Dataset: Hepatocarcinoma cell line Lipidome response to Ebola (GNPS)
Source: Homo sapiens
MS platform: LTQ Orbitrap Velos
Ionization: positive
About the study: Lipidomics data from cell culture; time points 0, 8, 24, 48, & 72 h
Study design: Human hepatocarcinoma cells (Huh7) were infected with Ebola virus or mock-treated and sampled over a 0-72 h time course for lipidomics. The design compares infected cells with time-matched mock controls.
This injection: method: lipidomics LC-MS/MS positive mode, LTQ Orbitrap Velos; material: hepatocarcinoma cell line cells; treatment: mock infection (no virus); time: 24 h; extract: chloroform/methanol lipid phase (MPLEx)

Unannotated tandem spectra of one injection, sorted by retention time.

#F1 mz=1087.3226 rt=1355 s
     Peak m/z Abundance (%)
---------------------------
     267.0696            16
     269.0429            14
     281.1555            13
     285.0351            16
     298.9978            19
     355.1792           100
     356.1044            52
     357.1147            49
     358.1422            13
     371.2254            16
     372.2099            13
     373.1552            14
     429.1350            36
     430.2431            33
     431.1426            47
     432.2935            18
     445.2295            28
     503.2493            17
     504.1707            14
     505.3038            27
     506.1897            33
     578.1989            12
     790.8669            12
     859.6703            11
     892.2071            11
     906.6658            12
     968.1542            23
     985.1599            13
    1001.4108            20
    1024.3777            14
    1039.7164            56
    1040.3646            85
    1054.3823            65
    1056.2972            75
    1071.8779            35
    1072.9434            24

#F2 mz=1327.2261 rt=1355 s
     Peak m/z Abundance (%)
---------------------------
     410.4053             8
     609.1372             7
     610.9799             8
     804.2787            12
     843.0267             6
     952.1747             6
     953.2666             6
     963.7442            14
     983.6014            10
     999.0364             5
    1013.1208            16
    1027.4222             9
    1083.8005             8
    1100.2684             6
    1101.2828            58
    1109.0170             6
    1115.2008            52
    1131.2803            20
    1136.0562             6
    1175.0839             9
    1188.4192            20
    1189.3591            91
    1203.2463            42
    1204.3972             6
    1205.1753             8
    1214.7136            13
    1221.1434            43
    1250.2191             6
    1267.6259            14
    1268.7548             5
    1276.1072             9
    1277.3051           100
    1292.4557            25
    1293.3481            34
    1310.4851            14
    1311.1367            11

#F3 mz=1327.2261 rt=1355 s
     Peak m/z Abundance (%)
---------------------------
     580.5408             7
     669.2067             5
     670.1888             5
     673.2838             8
     809.9885             5
     952.2711             7
     966.3389            20
     980.0070            18
    1012.2309             9
    1025.4535            11
    1026.3367            15
    1060.4659             9
    1099.4247            15
    1100.3158            48
    1113.3795            17
    1114.3370            29
    1131.5470             7
    1149.5870             6
    1165.1293             9
    1174.3173            15
    1187.2158            18
    1188.3270            95
    1201.6185            18
    1202.3601            35
    1219.4341             6
    1220.3265            11
    1238.2903             6
    1239.1874            11
    1274.1663             6
    1275.1559             6
    1276.3636           100
    1277.1688             5
    1284.6777            13
    1289.2227            10
    1290.9393            10
    1292.1798            27

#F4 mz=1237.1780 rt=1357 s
     Peak m/z Abundance (%)
---------------------------
     731.2424             4
     745.2631             7
     805.0036             3
     893.1953             4
     984.3484             3
    1013.0828            12
    1027.1815            21
    1099.2163             4
    1100.5646            22
    1101.2954            67
    1115.1643            57
    1116.9440             5
    1131.1838            15
    1188.3062            15
    1189.2264           100
    1203.1702            40
    1204.3234            11
    1205.1508            24
    1220.1820             9
    1221.2198            55
    1222.1572             4
    1237.1714             4

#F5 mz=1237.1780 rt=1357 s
     Peak m/z Abundance (%)
---------------------------
     878.1187             6
     924.2478             4
     938.2917             6
     952.2307             6
     966.1855             5
    1012.1012            11
    1026.0428            27
    1041.8051             5
    1099.2916            21
    1100.2620           100
    1113.6625            19
    1114.3820            53
    1115.3398             4
    1130.2909             4
    1149.1759             3
    1152.8424             3
    1178.9980             3
    1186.9404             7
    1188.2030            98
    1201.0310             9
    1202.2865            73
    1203.5864             3
    1204.2609            20
    1218.9507             5
    1220.1606            72
    1221.1896             6

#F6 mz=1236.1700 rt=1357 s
     Peak m/z Abundance (%)
---------------------------
     803.4543             3
     877.0822             4
     923.0597             4
     937.1428             7
     965.1921             7
    1011.0441            18
    1025.0806            31
    1099.2057           100
    1113.2100            60
    1115.3564             4
    1129.1843            13
    1148.1132             8
    1150.7007             5
    1175.9174             3
    1187.1527            93
    1200.6497            15
    1201.2520            42
    1202.6475            14
    1203.3386            21
    1218.4517            15
    1219.2205            50

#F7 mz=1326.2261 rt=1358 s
     Peak m/z Abundance (%)
---------------------------
     795.8736             6
     833.7608             8
     837.8951             6
     877.3058            10
     890.0618             8
     891.2845             8
     937.1898             7
     951.2371             9
     989.6636             7
     997.0967             9
    1011.1652            15
    1025.1873            16
    1044.1528             7
    1085.2197            14
    1099.2352            61
    1113.4453            64
    1173.4027            12
    1187.2997            77
    1200.8458            20
    1201.4850            30
    1203.2893            23
    1217.5331             6
    1219.2413            16
    1223.9884            10
    1237.2797            10
    1238.1669            14
    1263.0636             6
    1266.2904            14
    1274.2383            12
    1274.8489            12
    1275.4612           100
    1290.1157            11
    1291.3737            62
    1292.4860             7
    1308.1044            32
    1309.1877            35

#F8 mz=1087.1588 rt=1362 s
     Peak m/z Abundance (%)
---------------------------
     966.4520             5
     967.2018            27
    1054.1436             7
    1055.2562           100
    1071.1002            49
    1071.7368             4

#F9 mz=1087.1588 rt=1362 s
     Peak m/z Abundance (%)
---------------------------
     878.0995             3
     965.2357             5
     966.1963            29
    1053.0519             5
    1054.1949           100
    1070.1849            53

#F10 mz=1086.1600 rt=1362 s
     Peak m/z Abundance (%)
---------------------------
     965.1744            33
    1053.1858           100
    1069.1459            55

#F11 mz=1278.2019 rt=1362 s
     Peak m/z Abundance (%)
---------------------------
     521.1431            16
     710.3806            24
     718.9175            16
     786.7561            23
     803.7887            17
     807.8264            52
     895.2201            21
     913.7271            19
     934.9644            17
    1023.8903            23
    1027.9230            29
    1035.7804            16
    1100.4882            27
    1102.1963            42
    1103.1759            76
    1114.5103            18
    1117.6254            20
    1133.9091            24
    1135.1362            21
    1140.8086            19
    1147.0099            17
    1149.4764            19
    1159.0472            21
    1163.4896            42
    1182.1738            32
    1190.7271           100
    1191.3505            60
    1192.2012            16
    1193.9487            43
    1194.8824            17
    1219.2371            57
    1220.8585            38
    1243.5403            22
    1260.5736            55
    1261.4215            36
    1262.1414            24

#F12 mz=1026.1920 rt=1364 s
     Peak m/z Abundance (%)
---------------------------
     817.1071             5
     831.1523             5
     905.1711            45
     993.1833           100
    1009.2000            11

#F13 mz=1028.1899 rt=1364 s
     Peak m/z Abundance (%)
---------------------------
     819.2019             4
     833.1889             3
     906.3705             7
     907.2074            37
     995.1891           100
     995.7980             3
    1011.1829            12

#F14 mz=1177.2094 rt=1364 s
     Peak m/z Abundance (%)
---------------------------
     819.0829             3
     865.1773             3
     879.2913             6
     893.1848             3
     952.4996             5
     953.1877            11
     966.3400             5
     967.2360            19
    1040.2751            12
    1041.2526            39
    1054.5026             5
    1055.2401            21
    1128.1377             5
    1129.2887            54
    1142.7281            25
    1143.3604           100
    1145.3029            13
    1160.5204             9
    1161.4877            24

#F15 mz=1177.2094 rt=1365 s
     Peak m/z Abundance (%)
---------------------------
     744.1561             3
     878.2213             3
     951.1342             3
     952.1976            15
     966.2537            14
    1039.5980            10
    1040.2902            38
    1053.2531             6
    1054.2694            24
    1070.4095             3
    1127.7655             7
    1128.4132            33
    1141.5184            14
    1142.3744           100
    1144.3541            14
    1159.1169             3
    1160.3207            31

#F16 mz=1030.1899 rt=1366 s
     Peak m/z Abundance (%)
---------------------------
     821.1357             3
     835.2898             4
     907.2003             6
     908.2555             8
     909.1978            39
     995.7294             4
     996.6187            21
     997.2745           100
    1013.2057            15

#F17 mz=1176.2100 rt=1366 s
     Peak m/z Abundance (%)
---------------------------
     743.1330             4
     817.0550             6
     877.0609             6
     951.0964            11
     965.2050            16
    1039.1150            55
    1053.2284            23
    1069.2100             5
    1127.1720            52
    1141.1311           100
    1143.1708             9
    1159.2047            20

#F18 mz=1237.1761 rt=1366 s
     Peak m/z Abundance (%)
---------------------------
     297.2475            49
     717.4413            10
     790.5803            12
     792.7562            22
     799.8334             9
     819.5665            25
     822.1160            31
     879.2589            14
     888.9482            20
     915.8464            38
     925.1788            18
     953.6929             8
     961.7488             5
    1009.8362            20
    1013.0145            35
    1016.1666            14
    1052.5066            14
    1064.5836            17
    1100.4045            14
    1101.2261            56
    1106.0703            19
    1133.8551            19
    1136.9058             9
    1153.0052             9
    1175.0233            10
    1189.4873            31
    1190.4357            28
    1193.8043             6
    1203.5215            26
    1204.9374            12
    1217.7717            15
    1219.8682            21
    1221.1603           100

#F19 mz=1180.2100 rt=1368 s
     Peak m/z Abundance (%)
---------------------------
     954.1393             4
     955.1653            13
     968.2523             5
     969.2213            11
    1041.1996             3
    1042.2338             9
    1043.2268            44
    1056.3824             5
    1057.2329            23
    1073.2795             3
    1131.1669            49
    1145.0997           100
    1147.0798            13
    1162.0259             6
    1163.2037            26

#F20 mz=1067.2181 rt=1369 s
     Peak m/z Abundance (%)
---------------------------
     280.9522            20
     327.1504            22
     402.1997            18
     447.4471            22
     511.4095            30
     529.8547            17
     546.3977            39
     598.3431            26
     609.3939            20
     618.4387            20
     633.6387            52
     784.7595            31
     797.5590            18
     816.7227            18
     819.7764            26
     822.0969            26
     823.1407            23
     823.9111            22
     854.9423            20
     871.0905            33
     895.8879            27
     905.2626            36
     911.8501            20
     942.9405            22
     946.5775            17
     955.9809            22
     979.2145            60
     982.8685            47
    1006.7989            21
    1007.9811           100
    1011.2793            29
    1029.7225            18
    1030.7938            26
    1031.7161            36
    1049.0620            70
    1050.0056            92

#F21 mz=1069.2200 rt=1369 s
     Peak m/z Abundance (%)
---------------------------
     479.3606            14
     484.9387            21
     523.5215            14
     549.3696            18
     557.4679            20
     637.7099            14
     638.5292            14
     642.3254            21
     657.6995            18
     684.5430            33
     755.7441            25
     756.7465            27
     759.5272            18
     788.0756            14
     795.6896            13
     829.6351            18
     855.2737            20
     856.0006            14
     893.3033            13
     956.4061            16
     965.1360            57
     971.9683            17
     981.2116            46
    1005.6733            30
    1007.9565            13
    1008.9664            29
    1009.7980            24
    1011.0421            62
    1012.0305            38
    1012.8318            69
    1020.0460            18
    1033.1659            25
    1050.9296            45
    1052.4385            21
    1053.2662           100
    1069.2318            52

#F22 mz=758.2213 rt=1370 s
     Peak m/z Abundance (%)
---------------------------
     147.0660            12
     149.0451            72
     167.0557            11
     207.0327             7
     221.0848            52
     223.0640             4
     225.0434            36
     239.0953            18
     266.9994             4
     281.0516           100
     282.0518             7
     285.0100            16
     295.1034             3
     299.0623            89
     300.0627             6
     326.9664            10
     341.0183            70
     342.0184             6
     344.9771            21
     355.0708            52
     356.0715             5
     359.0291            64
     360.0297             6
     400.9854             5
     415.0375            62
     416.0380             7
     429.0891            20
     475.0040             8
     503.1090             5

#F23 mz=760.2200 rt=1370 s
     Peak m/z Abundance (%)
---------------------------
     147.0658            17
     149.0450           100
     150.0440            12
     151.0417            13
     167.0556            16
     221.0846            64
     222.0851            16
     223.0806            16
     225.0433            40
     226.0434            11
     227.0394            11
     239.0952            21
     281.0515            99
     282.0518            41
     283.0487            47
     285.0098            17
     299.0621            91
     300.0625            35
     301.0594            43
     326.9645             9
     341.0180            61
     342.0185            31
     343.0161            42
     344.9765            16
     346.9743            15
     355.0705            40
     356.0712            23
     357.0680            31
     359.0289            56
     360.0292            29
     361.0265            45
     415.0370            39
     416.0375            28
     417.0354            58
     429.0892            11
     431.0872            16

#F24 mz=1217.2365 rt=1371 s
     Peak m/z Abundance (%)
---------------------------
     387.3648            36
     531.6852            34
     535.9655            32
     567.5149            38
     576.1257            28
     613.4885            26
     685.7630            32
     783.8356            38
     820.9297            19
     822.0209            28
     839.9667            31
     854.7082            48
     856.5416            34
     875.5146            77
     880.0917            24
     883.7380            37
     962.7590            21
     967.8217            81
     989.9316            19
    1016.2607            30
    1022.8445            23
    1056.2258            89
    1069.6887            77
    1082.8528            19
    1090.0579            27
    1091.8894            37
    1106.7003            47
    1118.9688            24
    1129.8641            18
    1132.7789            41
    1158.7886            27
    1168.8308            19
    1171.0122            34
    1179.1111            44
    1200.2081           100
    1201.2535            23

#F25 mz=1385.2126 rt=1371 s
     Peak m/z Abundance (%)
---------------------------
     461.3884             6
     534.6928             6
     719.3595             5
     763.0594             8
     803.1815             9
     829.9609            13
     835.9906             7
     845.3625             7
     855.9852             5
     908.3534             6
     951.0007             6
    1012.1317             8
    1101.4406             5
    1129.5519             7
    1159.6234             5
    1173.4858            15
    1175.2311            20
    1176.5581            16
    1190.9226             6
    1215.9730             5
    1226.2345             9
    1247.2167            69
    1260.2792            15
    1261.2640            41
    1262.3517            20
    1263.3224           100
    1277.8177             6
    1279.0853            39
    1296.6805             8
    1297.6525             9
    1323.8843             8
    1328.8105             9
    1335.2460            79
    1337.3652             9
    1351.4437            22
    1355.7247             6

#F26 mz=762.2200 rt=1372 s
     Peak m/z Abundance (%)
---------------------------
     147.0658            16
     149.0449           100
     151.0416            31
     167.0556            18
     221.0845            45
     222.0855            21
     223.0803            27
     225.0429            31
     227.0394            21
     239.0946            16
     281.0513            61
     282.0519            40
     283.0484            68
     284.0487            22
     299.0620            55
     300.0625            38
     301.0593            70
     302.0592            17
     341.0171            23
     342.0184            26
     343.0159            49
     344.0159            21
     346.9754            17
     355.0706            19
     356.0700            23
     357.0671            34
     358.0685            15
     359.0305            23
     360.0285            26
     361.0265            56
     362.0272            20
     416.0372            19
     417.0347            45
     418.0348            24
     419.0336            23
     431.0880            15

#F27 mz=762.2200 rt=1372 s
     Peak m/z Abundance (%)
---------------------------
     221.0573             5
     223.0735             5
     281.0708            71
     282.0303            49
     283.0512            87
     284.0490            31
     285.0616            16
     299.0049            22
     300.0783            21
     301.0449            33
     302.0369            12
     341.0782             8
     342.0834             9
     343.0396            17
     344.0197             9
     345.0322             5
     355.1055             6
     356.1666            13
     357.1137            15
     358.2604            12
     359.1137             7
     361.0759             6
     417.0059            10
     418.0275             6
     419.0545             5
     429.1111            15
     430.1138            22
     431.0826            56
     432.1002            38
     433.0873            27
     503.1104            21
     504.1725            37
     505.1487           100
     506.1489            78
     507.1071            71
     745.2201             6

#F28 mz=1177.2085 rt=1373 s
     Peak m/z Abundance (%)
---------------------------
     283.0150             4
     536.1025             5
     611.1711             4
     669.3726             4
     671.2556             7
     729.3917             4
     743.1600             5
     745.2407             5
     759.1976             5
     819.1346             9
     879.2069            17
     907.4236             5
     952.2880             5
     953.1859            30
     965.1463             4
     967.3079            44
     981.6895            11
     983.3180             6
    1039.1729             4
    1040.1307            17
    1041.2404            97
    1054.4838             4
    1055.3125            46
    1057.6228             7
    1069.2809             5
    1071.3381            23
    1086.2231             5
    1127.8999             4
    1129.2843            86
    1141.5955            13
    1142.7932            44
    1143.4341           100
    1145.0298            24
    1145.7507             7
    1160.4705            10
    1161.4198            24

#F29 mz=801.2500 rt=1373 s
     Peak m/z Abundance (%)
---------------------------
     184.0639           100
     185.0460            19
     659.8561             5
     782.9033            37
     783.8544             5

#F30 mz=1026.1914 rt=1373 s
     Peak m/z Abundance (%)
---------------------------
     818.1812             6
     832.2432             3
     905.1553             4
     906.2482            36
     920.4050             4
     994.1523           100
    1009.5367             4
    1010.2658            11

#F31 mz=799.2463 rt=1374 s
     Peak m/z Abundance (%)
---------------------------
     184.0804           100
     657.6791            32
     658.7083             7
     739.8097             5
     781.1967             5
     781.9055            21

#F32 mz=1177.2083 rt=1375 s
     Peak m/z Abundance (%)
---------------------------
     818.1378             8
     892.0507             5
     951.1979             6
     952.1270             7
     965.9078            11
     966.5861             5
    1039.2283            17
    1040.1661            49
    1054.2371            24
    1056.5367             4
    1127.1979             6
    1128.1508            42
    1142.0674           100
    1142.7247             6
    1144.1416             9
    1160.2281            10

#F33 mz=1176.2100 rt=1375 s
     Peak m/z Abundance (%)
---------------------------
     743.0674             5
     817.1389             4
     862.9904             4
     877.0138             7
     951.0790            17
     965.1147            19
    1039.2096            40
    1053.1594            26
    1069.2240             8
    1127.1799            36
    1140.0035             6
    1141.1924           100
    1143.1932             7
    1159.0829             7

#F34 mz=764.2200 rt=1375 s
     Peak m/z Abundance (%)
---------------------------
     223.1674             6
     281.1382            30
     282.0763            45
     283.1066            85
     284.0927            47
     285.0694            51
     286.1156            10
     287.0826             8
     299.2305            10
     300.1151            11
     301.1106            25
     302.1105            19
     303.0540            19
     343.1636            16
     344.1880            15
     345.0994            13
     357.1146            19
     358.1926            13
     359.1138            22
     360.1771             9
     361.1295             7
     417.0422             7
     418.0953             7
     419.1226            11
     430.2784             8
     431.1629            28
     432.1669            34
     433.1569            52
     434.1851            20
     435.1951            25
     504.0511            10
     505.1872            36
     506.1962            57
     507.1630           100
     508.1483            66
     509.1553            53

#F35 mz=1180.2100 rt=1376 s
     Peak m/z Abundance (%)
---------------------------
     609.2541             4
     893.4914             3
     954.2640             6
     955.1373            14
     967.4266             4
     968.3232             5
     969.2224            12
    1042.2183            15
    1043.3303            44
    1056.7561            13
    1057.4109            27
    1072.3135             3
    1073.2559            10
    1129.6309             3
    1131.2611            67
    1144.6696            35
    1145.3425           100
    1146.4017             5
    1147.2278             9
    1163.2501            11
    1180.2222             7

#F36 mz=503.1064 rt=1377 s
     Peak m/z Abundance (%)
---------------------------
     147.0659            16
     149.0450           100
     167.0554            16
     221.0846            25
     239.0954            10
     281.0514            76
     299.0622            67
     326.9663            23
     341.0176            15
     344.9769            41
     359.0287            18
     415.0372            30

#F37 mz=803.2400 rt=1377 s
     Peak m/z Abundance (%)
---------------------------
     184.0357           100
     185.0193             8
     460.9982             5
     673.6909             4
     679.6641            12
     743.3551             4
     759.8502             7
     760.6148             8
     767.7183             3
     785.7537             4

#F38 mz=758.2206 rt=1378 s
     Peak m/z Abundance (%)
---------------------------
     147.0659            12
     149.0450            71
     167.0555            12
     207.0328             7
     221.0845            51
     223.0638             4
     225.0433            37
     239.0951            21
     266.9992             5
     281.0514           100
     285.0099            18
     295.1030             3
     299.0620            91
     326.9663            11
     341.0179            72
     344.9768            21
     355.0703            51
     359.0288            70
     400.9851             5
     415.0371            66
     429.0886            20
     475.0043             8
     503.1072             4

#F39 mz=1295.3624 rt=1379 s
     Peak m/z Abundance (%)
---------------------------
     281.0479             9
     325.1241             9
     326.0733             8
     340.9882             6
     342.1849             7
     355.1410            36
     356.0226            24
     357.3067             8
     360.1802            10
     371.3407             6
     373.1796             7
     429.7599            25
     431.2749             6
     446.2725             9
     503.1151            32
     504.1609            26
     535.3616             8
     588.5164             9
     666.5926             9
     680.3277             6
     686.9742             6
     809.6552             7
     817.7302             9
     835.9926             6
     845.4647             7
     897.9479            11
     923.1520             6
    1131.8916            10
    1173.0798            11
    1178.0642             8
    1237.2195            10
    1243.8904            12
    1257.9324             7
    1259.2339            20
    1261.3652           100
    1278.3059             9

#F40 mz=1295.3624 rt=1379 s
     Peak m/z Abundance (%)
---------------------------
     281.1187            17
     282.0645            11
     327.7995            14
     340.9176            20
     341.9157            12
     355.0298            48
     356.2619            11
     371.2120             8
     429.1340            53
     430.2563            21
     577.2484             9
     578.3043             9
     625.5876             9
     695.1457             8
     724.7018            25
     755.8646            13
     852.8063            11
     899.0710            15
     981.9640            18
    1038.5879            35
    1069.6482            17
    1093.2203            15
    1149.4529             9
    1207.7698            12
    1209.7864            17
    1211.0336            29
    1219.7050            12
    1235.5643            17
    1240.1519            17
    1243.7244            29
    1244.5775            10
    1249.1193            25
    1258.0325            40
    1259.3209            21
    1260.3954           100
    1277.3285            23
